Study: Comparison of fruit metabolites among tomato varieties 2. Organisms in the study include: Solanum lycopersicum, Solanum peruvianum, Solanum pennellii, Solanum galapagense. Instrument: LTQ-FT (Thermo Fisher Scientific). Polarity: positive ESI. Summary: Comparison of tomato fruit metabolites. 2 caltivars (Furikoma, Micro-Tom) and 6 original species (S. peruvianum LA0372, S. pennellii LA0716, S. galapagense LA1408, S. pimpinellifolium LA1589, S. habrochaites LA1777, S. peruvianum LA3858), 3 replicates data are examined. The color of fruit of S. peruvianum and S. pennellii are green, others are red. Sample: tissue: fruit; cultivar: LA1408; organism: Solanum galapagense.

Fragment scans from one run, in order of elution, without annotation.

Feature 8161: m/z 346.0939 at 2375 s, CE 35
277.9956 / 100

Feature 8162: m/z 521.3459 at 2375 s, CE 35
503.3642 / 100; 184.1007 / 38; 502.5051 / 25; 185.1138 / 8

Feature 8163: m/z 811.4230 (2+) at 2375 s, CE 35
736.8331 / 100; 680.4863 / 41; 788.4479 / 26; 737.5364 / 26; 1165.4889 / 17; 666.4887 / 16; 723.1254 / 13; 793.6686 / 10; 679.8138 / 9; 1222.5410 / 8; 1066.4697 / 7; 1164.4034 / 7; 1166.5291 / 7; 802.0574 / 5; 728.1672 / 5; 1221.5115 / 4; 1065.4343 / 4; 995.5140 / 4; 308.3295 / 4; 794.5717 / 4; 681.4338 / 3; 789.4290 / 3; 994.5602 / 3; 1223.5643 / 2; 780.2518 / 2; 722.4293 / 2; 456.2308 / 2; 1359.6007 / 2

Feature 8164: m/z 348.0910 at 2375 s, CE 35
279.9567 / 100

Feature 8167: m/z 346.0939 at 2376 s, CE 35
277.9741 / 100

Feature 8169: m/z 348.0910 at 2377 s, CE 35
279.9825 / 100

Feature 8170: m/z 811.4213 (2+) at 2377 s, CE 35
736.9308 / 100; 680.2838 / 38; 1165.5298 / 14; 681.0827 / 12; 722.9754 / 11; 788.3530 / 11; 793.6479 / 10; 666.2519 / 8; 1164.5299 / 7; 737.8659 / 7; 1222.4476 / 6; 1066.4989 / 6; 1166.6567 / 4; 789.1501 / 4; 728.0687 / 4; 1221.4219 / 3; 1065.4814 / 3; 995.5034 / 3; 802.0574 / 3; 667.0853 / 3; 1223.5303 / 2

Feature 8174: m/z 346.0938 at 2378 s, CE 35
278.0811 / 100

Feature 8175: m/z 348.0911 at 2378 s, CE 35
279.9720 / 100

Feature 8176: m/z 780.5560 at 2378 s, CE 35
721.2589 / 100; 597.3516 / 23; 500.4453 / 18; 502.4526 / 15; 501.3770 / 12; 697.0319 / 10; 520.1531 / 7; 518.2523 / 7; 697.7050 / 7; 519.2570 / 5; 633.2270 / 5; 762.8906 / 4; 761.5751 / 4; 649.2498 / 4; 479.4955 / 3; 701.5383 / 3; 666.6006 / 2; 707.6100 / 2; 522.9185 / 2; 496.9705 / 2; 575.9028 / 2; 556.2798 / 2

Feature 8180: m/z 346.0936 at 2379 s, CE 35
277.9576 / 100

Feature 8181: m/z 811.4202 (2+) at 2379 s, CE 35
736.7637 / 100; 680.2711 / 55; 737.4874 / 39; 788.4900 / 27; 1165.5312 / 20; 680.9524 / 19; 723.0394 / 16; 666.3129 / 14; 1222.5281 / 10; 728.0740 / 10; 1164.5378 / 9; 793.6955 / 8; 1221.6519 / 7; 1066.5562 / 7; 1166.4552 / 6; 1065.5000 / 5; 802.5594 / 4; 667.0464 / 4; 1223.5698 / 4; 995.4900 / 3; 1067.4735 / 3; 801.9290 / 3; 994.4975 / 3; 794.3935 / 3; 671.6158 / 2; 456.3644 / 2

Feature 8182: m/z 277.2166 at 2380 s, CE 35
149.1210 / 100; 135.0587 / 80; 259.2736 / 47; 163.1624 / 44; 121.1573 / 39; 241.1951 / 37; 221.1539 / 29; 195.0903 / 24; 235.1803 / 22; 93.1088 / 16; 181.1261 / 16; 231.2790 / 14; 207.1924 / 13; 175.1732 / 13; 213.2569 / 11; 185.1747 / 11; 95.0975 / 11; 133.1107 / 10; 159.1564 / 9; 217.0636 / 8; 203.1152 / 8; 193.2097 / 6; 189.2151 / 6; 119.1565 / 6; 171.0923 / 6; 81.1079 / 5; 173.0981 / 4; 91.1048 / 4; 179.1141 / 3; 153.1648 / 3; 137.1788 / 3; 116.9968 / 3; 105.1233 / 2; 209.2577 / 2; 111.1046 / 2

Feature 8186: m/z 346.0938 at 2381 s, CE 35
277.9587 / 100

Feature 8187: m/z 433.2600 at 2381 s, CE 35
251.2119 / 100; 215.2413 / 27; 269.1738 / 17; 414.6927 / 10; 130.9979 / 9; 389.2179 / 8; 405.2225 / 7; 419.7354 / 7; 403.0840 / 5; 231.9433 / 5; 366.9079 / 5; 177.0056 / 5; 315.1794 / 4; 401.3527 / 4; 149.0295 / 4; 348.9401 / 4; 200.8988 / 4; 387.3553 / 3; 173.0992 / 2

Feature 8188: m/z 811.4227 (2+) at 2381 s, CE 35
736.9289 / 100; 680.2403 / 41; 788.4400 / 18; 681.0045 / 15; 1165.5107 / 14; 666.5281 / 13; 722.9122 / 10; 1066.5007 / 7; 794.0291 / 7; 1222.4966 / 6; 728.1377 / 5; 1164.4991 / 5; 1166.4924 / 5; 793.2639 / 4; 737.8692 / 4; 1065.4757 / 4; 802.1066 / 3; 1221.5640 / 3; 994.4070 / 2; 995.5120 / 2

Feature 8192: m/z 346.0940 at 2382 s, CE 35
277.9433 / 100

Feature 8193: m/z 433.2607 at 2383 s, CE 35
251.0851 / 100; 215.2025 / 36; 269.1198 / 31; 166.1001 / 16; 267.1230 / 16; 146.9719 / 15; 369.3213 / 11; 334.3080 / 11; 406.1304 / 11; 233.1927 / 10; 349.1800 / 9; 397.3350 / 7; 415.3714 / 7; 370.0677 / 6; 282.8844 / 6; 273.7519 / 6; 387.1591 / 5; 311.9051 / 5; 402.1289 / 5; 131.0917 / 5; 165.1352 / 5; 377.3016 / 4; 345.2980 / 4; 194.7709 / 3; 311.2984 / 3; 392.0633 / 2

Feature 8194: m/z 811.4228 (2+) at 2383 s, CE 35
737.1907 / 100; 680.2775 / 45; 736.4566 / 23; 722.9482 / 20; 788.5101 / 20; 1165.5334 / 18; 680.9422 / 14; 666.4496 / 12; 793.7601 / 10; 1222.5314 / 8; 1066.5032 / 7; 1164.5046 / 7; 1166.5310 / 6; 728.5209 / 5; 1065.4153 / 4; 665.7183 / 3; 995.5120 / 3; 801.8750 / 3; 1221.7616 / 3; 1223.6229 / 3; 308.1625 / 3; 439.3601 / 2; 671.7251 / 2; 802.5547 / 2; 538.5293 / 2; 727.7971 / 2

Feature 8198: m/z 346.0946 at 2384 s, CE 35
277.9573 / 100

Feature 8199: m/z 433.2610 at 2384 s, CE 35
251.0662 / 100; 215.0843 / 57; 269.0536 / 46; 415.2953 / 37; 401.8651 / 30; 416.2385 / 23; 370.2505 / 18; 385.1704 / 13; 394.9629 / 13; 360.6696 / 12; 389.0920 / 10; 279.0627 / 9; 327.2983 / 8; 405.4214 / 8; 178.0459 / 7

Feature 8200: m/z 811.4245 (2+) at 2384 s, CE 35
736.7860 / 100; 680.3590 / 59; 737.5346 / 32; 1165.5374 / 18; 666.3746 / 16; 788.2329 / 16; 722.7573 / 12; 1164.4963 / 9; 793.6088 / 8; 1222.5621 / 8; 723.3636 / 7; 802.1195 / 6; 1166.5481 / 6; 728.1378 / 6; 1066.5437 / 6; 1065.5759 / 5; 788.9193 / 5; 995.5024 / 4; 1221.4705 / 3; 681.4225 / 3; 308.1653 / 2; 794.6461 / 2; 789.5887 / 2; 994.4704 / 2; 1223.4307 / 2

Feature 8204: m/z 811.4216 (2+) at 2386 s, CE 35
736.8913 / 100; 680.2513 / 39; 788.4989 / 19; 1165.5212 / 14; 722.9914 / 13; 680.9693 / 12; 793.6348 / 8; 666.5450 / 6; 737.8848 / 6; 1066.4229 / 6; 1164.4612 / 5; 1222.5344 / 5; 728.0224 / 5; 1166.5090 / 5; 802.2804 / 5; 1221.5286 / 4; 995.5042 / 4; 665.7891 / 3; 794.4432 / 2; 994.4003 / 2; 1065.3845 / 2; 456.3258 / 2; 671.3152 / 2

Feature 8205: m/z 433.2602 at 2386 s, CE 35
215.1149 / 100; 251.1379 / 36; 167.8913 / 32; 415.4962 / 28; 269.1523 / 28; 409.2910 / 27; 265.7585 / 23; 388.3913 / 15; 405.0503 / 15; 363.3848 / 15; 208.1934 / 14; 253.2099 / 10; 391.2755 / 9; 320.9885 / 9; 228.1787 / 7; 330.9508 / 7; 365.2086 / 7; 261.1424 / 7; 375.4273 / 7; 267.1124 / 6; 417.1472 / 6; 373.0860 / 4; 387.4544 / 4; 305.8522 / 3; 209.0207 / 3

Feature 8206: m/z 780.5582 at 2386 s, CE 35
721.3193 / 100; 502.3568 / 52; 697.5600 / 42; 597.3269 / 38; 500.2904 / 27; 520.3026 / 17; 762.3976 / 16; 553.3397 / 15; 518.3275 / 10; 495.3328 / 10; 663.6127 / 10; 524.3063 / 9; 411.1990 / 7; 480.2496 / 6; 652.0760 / 6; 575.2110 / 6; 586.8356 / 6; 424.4230 / 5; 639.3153 / 5; 425.1140 / 5; 645.7900 / 5; 706.9125 / 4; 650.7269 / 4; 446.8332 / 4; 595.4055 / 4; 239.2540 / 4; 317.2596 / 3; 630.4946 / 3; 549.3552 / 3; 498.4865 / 3; 618.8535 / 3; 717.4895 / 2

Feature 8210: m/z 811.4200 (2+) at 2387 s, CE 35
736.9351 / 100; 680.2569 / 45; 722.9048 / 14; 680.9959 / 14; 1165.5135 / 14; 788.3068 / 13; 666.2189 / 12; 793.6148 / 10; 1164.4929 / 8; 728.1078 / 7; 1222.4500 / 6; 1066.4579 / 6; 788.9681 / 5; 1166.5696 / 4; 1065.4636 / 4; 666.9979 / 3; 738.0216 / 3; 802.1506 / 3; 1221.4978 / 3; 995.4172 / 3; 1067.4543 / 3; 994.4207 / 3; 723.6574 / 2; 308.3008 / 2; 1223.5386 / 2

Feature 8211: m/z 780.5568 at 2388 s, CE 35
721.5576 / 100; 597.4557 / 44; 500.4317 / 42; 518.4663 / 33; 502.4222 / 27; 720.9534 / 27; 519.6871 / 22; 717.3668 / 21; 697.4824 / 18; 553.8307 / 16; 661.6118 / 15; 309.9687 / 11; 520.4368 / 11; 568.4374 / 10; 742.2750 / 10; 686.3296 / 10; 379.2282 / 10; 548.3639 / 9; 603.6269 / 8; 692.7128 / 8; 762.5198 / 7; 405.1183 / 6; 501.3480 / 5; 712.4708 / 4; 611.3857 / 4; 575.3944 / 4; 456.9306 / 3; 552.7530 / 2

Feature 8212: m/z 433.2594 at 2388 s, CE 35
415.3437 / 100; 251.1440 / 81; 371.2199 / 52; 269.2798 / 45; 233.1517 / 41; 405.2886 / 33; 215.2120 / 27; 333.1181 / 22; 345.0560 / 20; 147.1813 / 18; 423.7989 / 18; 291.2697 / 18; 225.1872 / 17; 307.3395 / 17; 387.3106 / 16; 295.1993 / 13; 167.1689 / 13; 403.4784 / 12; 320.7530 / 12; 377.1191 / 12; 304.9593 / 8; 260.7672 / 8; 287.2473 / 8; 404.1095 / 7; 401.0874 / 7; 322.9503 / 6; 335.4039 / 6; 187.2007 / 5; 303.0627 / 5; 164.9132 / 4; 209.0595 / 4; 397.4282 / 4; 299.3695 / 4; 398.3154 / 3; 166.1836 / 3; 373.3869 / 3

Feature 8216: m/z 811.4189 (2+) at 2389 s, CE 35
736.9288 / 100; 680.2344 / 39; 788.5612 / 21; 1165.5507 / 14; 722.8377 / 11; 666.5405 / 11; 680.9083 / 9; 1164.5833 / 8; 793.6263 / 8; 1222.4998 / 7; 737.8738 / 6; 1066.5112 / 5; 1166.5479 / 4; 723.5486 / 4; 802.0294 / 4; 1221.5580 / 4; 1065.4633 / 4; 665.7914 / 3; 727.7468 / 3; 995.4620 / 3; 794.5620 / 3

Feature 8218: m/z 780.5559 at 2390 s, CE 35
721.3691 / 100; 762.7743 / 24; 500.3708 / 23; 520.4769 / 20; 697.3965 / 16; 597.4249 / 14; 750.6033 / 13; 503.6862 / 7; 602.0676 / 6; 502.2052 / 6; 518.2971 / 5; 645.4656 / 5; 336.4019 / 4; 502.8291 / 4; 611.5861 / 4; 707.5966 / 4; 679.6982 / 4; 759.2971 / 3; 501.4569 / 3; 652.3351 / 2; 474.3845 / 2; 549.1115 / 2; 680.4379 / 2; 576.7715 / 2

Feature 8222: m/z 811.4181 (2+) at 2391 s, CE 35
736.7314 / 100; 680.2158 / 57; 737.3610 / 42; 788.5781 / 32; 1165.6309 / 21; 680.9672 / 17; 722.7891 / 16; 666.3096 / 13; 1164.7537 / 12; 1222.5088 / 12; 794.0091 / 9; 1066.4819 / 9; 738.0085 / 8; 793.3082 / 6; 995.5396 / 5; 1166.6411 / 5; 667.0818 / 5; 1065.4733 / 5; 723.4384 / 4; 727.8030 / 4; 728.4135 / 4; 802.2623 / 4; 1221.4987 / 4; 308.1823 / 3; 682.1909 / 3; 994.4138 / 3; 1223.6384 / 2; 456.1450 / 2; 789.4966 / 2; 421.3994 / 2

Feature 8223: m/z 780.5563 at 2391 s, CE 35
721.4255 / 100; 597.5002 / 35; 500.2936 / 25; 548.3057 / 19; 502.3525 / 19; 697.2215 / 11; 618.4705 / 10; 762.4543 / 9; 717.4171 / 9; 520.1651 / 7; 518.3766 / 7; 443.3169 / 6; 520.7814 / 6; 501.4755 / 5; 602.4338 / 5; 683.1867 / 4; 639.5245 / 4; 401.2684 / 3; 625.5914 / 3; 614.7295 / 3; 470.1666 / 3; 677.5154 / 3; 593.4285 / 2; 728.7035 / 2; 478.4663 / 2; 768.1873 / 2; 467.4120 / 2; 267.7026 / 2; 663.3419 / 2

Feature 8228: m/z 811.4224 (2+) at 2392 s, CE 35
736.7498 / 100; 680.3907 / 68; 737.4801 / 40; 788.4987 / 24; 1165.5355 / 21; 723.1636 / 17; 793.6121 / 15; 666.2423 / 12; 1066.4807 / 11; 1164.4904 / 11; 1222.6289 / 8; 728.4308 / 6; 1166.5574 / 6; 1065.4076 / 5; 666.9190 / 4; 802.0284 / 4; 1221.6539 / 4; 727.7722 / 4; 780.1445 / 4; 995.3943 / 4; 1223.6764 / 3; 671.4165 / 3; 794.3748 / 3; 722.3441 / 3; 681.3997 / 2; 308.2356 / 2; 439.4230 / 2; 994.2388 / 2

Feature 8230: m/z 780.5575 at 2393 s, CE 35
721.2189 / 100; 500.4126 / 44; 502.4120 / 38; 762.3917 / 26; 697.4251 / 23; 553.3455 / 15; 597.6602 / 14; 520.2419 / 13; 763.4389 / 12; 722.0698 / 10; 549.5991 / 9; 681.5275 / 8; 682.8196 / 6; 478.1480 / 5; 671.4230 / 4; 501.1530 / 4; 465.4178 / 4; 718.9489 / 4; 355.3424 / 4; 441.2041 / 4; 652.3698 / 3; 467.6642 / 3; 680.1118 / 3; 614.8102 / 2; 429.9482 / 2; 744.2836 / 2

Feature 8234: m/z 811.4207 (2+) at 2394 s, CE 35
736.7970 / 100; 680.3938 / 61; 737.4615 / 36; 788.5627 / 24; 723.0397 / 17; 1165.4885 / 17; 1066.4537 / 11; 666.1967 / 11; 793.4929 / 11; 1222.4517 / 8; 728.0756 / 6; 1164.4984 / 6; 1166.4424 / 5; 666.8339 / 5; 1065.3989 / 4; 995.4371 / 3; 794.6025 / 3; 802.0306 / 3; 723.9952 / 3; 1221.3273 / 3; 1359.5262 / 3; 681.5912 / 2; 671.6334 / 2; 1223.4668 / 2; 308.3247 / 2; 994.3271 / 2

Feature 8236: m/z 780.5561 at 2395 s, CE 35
721.2713 / 100; 697.3095 / 34; 597.4919 / 28; 500.3964 / 20; 520.4579 / 16; 502.1486 / 11; 719.1334 / 9; 649.0588 / 7; 762.4193 / 7; 450.0115 / 7; 681.4389 / 6; 750.4251 / 6; 761.2874 / 5; 465.2711 / 5; 518.3297 / 5; 568.3404 / 5; 764.1521 / 5; 492.6934 / 4; 680.6632 / 4; 577.4982 / 4; 702.2693 / 4; 450.6719 / 4; 663.6040 / 3; 486.4713 / 3; 618.3250 / 3; 417.7792 / 3; 675.1979 / 3; 747.9073 / 2; 587.6791 / 2; 436.3597 / 2

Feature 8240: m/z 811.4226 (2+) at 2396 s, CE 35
736.8239 / 100; 680.3367 / 60; 737.5339 / 24; 788.3148 / 15; 1165.5308 / 15; 666.1686 / 11; 722.8749 / 10; 1164.4753 / 9; 788.9677 / 8; 793.5677 / 7; 1222.5330 / 7; 1066.5266 / 7; 728.0887 / 5; 1166.4879 / 5; 666.9344 / 4; 1221.4666 / 4; 1065.4398 / 4; 723.5432 / 3; 681.4601 / 3; 802.0263 / 3; 995.5693 / 3; 1223.6262 / 3; 1067.4359 / 3; 308.2717 / 3; 994.4487 / 2; 671.2944 / 2

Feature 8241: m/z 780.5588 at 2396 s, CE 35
721.4974 / 100; 697.4248 / 29; 597.4915 / 22; 502.3907 / 18; 520.4811 / 12; 500.4733 / 11; 336.1312 / 8; 680.5166 / 8; 470.1047 / 8; 763.6445 / 8; 730.1415 / 6; 736.4547 / 5; 517.9216 / 5; 492.4389 / 5; 327.3907 / 5; 469.1134 / 4; 719.2654 / 4; 701.5659 / 4; 549.1214 / 4; 698.2668 / 4; 638.3972 / 3; 523.1024 / 3; 682.6307 / 3; 524.4561 / 3; 471.3333 / 2; 451.2257 / 2; 770.8085 / 2; 498.1384 / 2

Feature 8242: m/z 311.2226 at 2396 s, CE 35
293.3163 / 100; 283.9435 / 94; 246.0251 / 56; 283.0043 / 50; 247.0821 / 43; 248.1194 / 33; 269.9783 / 29; 204.0891 / 18; 245.0510 / 14; 268.9574 / 14; 205.9478 / 9; 211.1029 / 7; 177.0624 / 6; 179.0786 / 6; 204.9878 / 6; 268.0900 / 6; 209.2072 / 5; 210.0898 / 5; 227.1842 / 5; 281.9113 / 4; 249.1388 / 3; 242.0637 / 3; 208.1245 / 3; 275.2679 / 3; 129.0862 / 3; 218.1443 / 3; 203.1225 / 3

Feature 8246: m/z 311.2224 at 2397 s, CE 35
293.2166 / 100; 283.0286 / 2
